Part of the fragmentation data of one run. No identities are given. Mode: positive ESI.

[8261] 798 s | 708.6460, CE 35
708.6514[999];495.2715[336];663.4607[274];607.3972[201];439.2081[175];551.3340[160];383.1456[114];327.0815[65];227.2026[21];89.0603[16]

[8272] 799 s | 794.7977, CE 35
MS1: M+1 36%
462.1011[999];335.8837[900];340.6989[812];442.0430[792];612.2297[768];702.0693[759];512.9556[756];189.9533[723];119.0414[574];110.9015[484]

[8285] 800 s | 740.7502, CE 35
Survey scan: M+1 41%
495.4791[999];252.8404[85];269.6985[77];556.0240[75];89.0597[74];202.9186[73];208.8784[68];154.9208[62];85.1012[45]

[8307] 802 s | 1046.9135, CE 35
1046.9045[999];186.0581[855];910.7884[512];959.5770[354];203.8105[293];610.4839[280];153.8031[261];149.8186[213];118.1139[205];126.0583[202]

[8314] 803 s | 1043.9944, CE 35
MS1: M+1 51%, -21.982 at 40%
1043.9934[999];116.0024[23];115.9973[17];233.0424[8];411.2697[7];141.0269[7];226.2637[7];161.0083[7]

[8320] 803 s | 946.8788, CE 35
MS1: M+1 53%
946.8874[999];517.5480[714];133.0862[679];561.6128[637];311.9161[609];363.0857[582];277.3238[535];296.1533[523];238.1276[490];141.0224[403]

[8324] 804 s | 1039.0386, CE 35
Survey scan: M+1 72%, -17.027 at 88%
1023.0138[999];948.9771[240];1005.0037[234];512.5135[203];309.2089[186];641.2694[164];169.9875[122];111.1168[106];122.9296[102];101.9719[97]

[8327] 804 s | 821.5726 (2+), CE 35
173.4613[999];147.3583[441];549.5278[226];147.3475[196];147.3765[184];147.3382[182];147.3686[177];1416.4045[165];565.6845[163];1513.7970[159]

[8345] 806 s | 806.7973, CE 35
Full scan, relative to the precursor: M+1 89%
265.2534[999];283.2639[744];507.5125[580];95.0856[579];97.1011[511];487.4889[485];529.4981[477];592.3759[477];605.3378[474];365.3450[419]

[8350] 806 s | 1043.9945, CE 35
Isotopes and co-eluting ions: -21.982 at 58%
1043.9944[999];115.9973[22];116.0022[21];717.7399[17];816.1439[14];228.0772[13];272.0707[13];163.0005[10]

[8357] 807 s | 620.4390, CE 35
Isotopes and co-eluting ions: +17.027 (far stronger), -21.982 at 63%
620.4418[999];603.4138[778];89.0597[660];133.0863[538];177.1125[369];491.2868[339];233.1902[335];118.9667[309];277.2173[306];126.0035[279]

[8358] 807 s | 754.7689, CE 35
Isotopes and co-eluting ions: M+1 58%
509.4942[999];252.2688[57];85.1011[42]

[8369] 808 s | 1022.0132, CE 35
532.0131[999];267.7958[789];229.2584[756];290.9401[730];128.9344[544];108.0200[521]

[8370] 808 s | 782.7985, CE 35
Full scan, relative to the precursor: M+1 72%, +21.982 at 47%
536.5065[999];509.4952[947];523.4694[819];782.8094[799];377.4545[798];584.5252[739];471.9019[723];407.7649[701];493.8788[648];158.0838[548]

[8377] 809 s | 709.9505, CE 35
664.4645[999];496.2751[867];608.4013[520];440.2113[490];552.3379[436];495.2714[396];89.0604[318];439.2071[244];384.1496[233];383.1439[215]

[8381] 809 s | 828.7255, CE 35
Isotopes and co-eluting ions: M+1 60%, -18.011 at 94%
828.7231[999];810.7111[227];811.7217[212];795.7037[171];386.3796[106];651.1249[90];783.7040[79];370.2977[79];125.9377[57];134.9811[57]

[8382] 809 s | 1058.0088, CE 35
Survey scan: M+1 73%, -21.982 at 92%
1058.0082[999];1020.6109[22];314.9897[19];334.9178[17];307.2640[17];300.8291[17];135.8745[16]

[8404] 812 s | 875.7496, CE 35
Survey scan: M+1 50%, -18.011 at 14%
165.0914[999];429.3739[418];447.3847[77];205.1229[43]

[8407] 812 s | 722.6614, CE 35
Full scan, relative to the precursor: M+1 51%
722.6611[999];83.0859[13];608.3579[12];241.2165[11];374.1304[11];529.9832[10];249.8276[10];678.3560[10];145.8126[9]

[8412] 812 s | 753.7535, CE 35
427.0930[999];408.1353[847];89.0597[808];186.9451[796];226.7923[783];184.9258[783];231.2294[738];258.8735[714];200.8156[695];155.8066[680]

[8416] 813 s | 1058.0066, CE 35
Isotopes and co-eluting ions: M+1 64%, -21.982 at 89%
1058.0079[999];315.1199[42];235.9754[37];616.7517[37];740.6729[36];168.8623[35];490.3281[35];398.2996[33];163.0488[29]

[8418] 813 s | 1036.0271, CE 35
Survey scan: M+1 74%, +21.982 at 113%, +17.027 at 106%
497.3810[999];482.9741[973];411.8913[931];419.3091[912];687.7760[908];243.2691[784];184.1405[762];374.6694[729];136.9400[696];122.9730[685]

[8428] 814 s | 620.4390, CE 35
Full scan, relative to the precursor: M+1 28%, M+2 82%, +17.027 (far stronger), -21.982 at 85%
620.4420[999];603.4109[658];89.0598[605];133.0862[572];233.1904[437];227.2012[329];277.2171[314];607.2773[230];177.1124[227];481.5404[223]

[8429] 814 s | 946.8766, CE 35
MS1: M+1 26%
566.3151[999];697.8857[859];669.3029[789];266.7654[760];157.9844[686];193.8513[612];111.0862[459]

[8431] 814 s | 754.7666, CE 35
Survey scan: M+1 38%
509.4942[999];495.4788[173];373.2547[87];565.3964[71];480.9734[66];297.7461[60];139.0017[52];133.0858[47];141.1243[45];85.1013[43]

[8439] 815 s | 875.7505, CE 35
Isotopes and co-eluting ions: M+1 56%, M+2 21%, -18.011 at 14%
165.0914[999];429.3741[508];447.3850[63];205.1227[48]

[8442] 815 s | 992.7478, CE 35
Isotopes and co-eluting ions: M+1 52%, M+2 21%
394.4586[999];133.0863[943];432.3478[941];832.5713[935];392.2378[877];173.1772[855];539.1181[823];142.8244[714];135.8528[702];148.8899[664]

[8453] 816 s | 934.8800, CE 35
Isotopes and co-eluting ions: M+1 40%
934.8875[999];523.5177[401];165.0911[335];256.1048[317];249.8964[303];313.3541[287];153.0468[237];106.0764[231];118.8792[209];118.8730[192]

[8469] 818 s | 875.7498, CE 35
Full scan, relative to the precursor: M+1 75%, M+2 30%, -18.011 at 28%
165.0914[999];429.3738[487];447.3847[84];205.1228[48]

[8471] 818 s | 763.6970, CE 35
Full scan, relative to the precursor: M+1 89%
763.6974[999];745.6876[584];479.3892[234];227.1066[32];607.9066[28];602.9959[27];741.4124[25];352.8461[24]

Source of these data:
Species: Homo sapiens
Instrument: Obitrap ID-X Tribrid
Time: 219 days post-mortem
Material: tibial bone
Decomposition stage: Skeletonised
Clinical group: deceased body donor
Method: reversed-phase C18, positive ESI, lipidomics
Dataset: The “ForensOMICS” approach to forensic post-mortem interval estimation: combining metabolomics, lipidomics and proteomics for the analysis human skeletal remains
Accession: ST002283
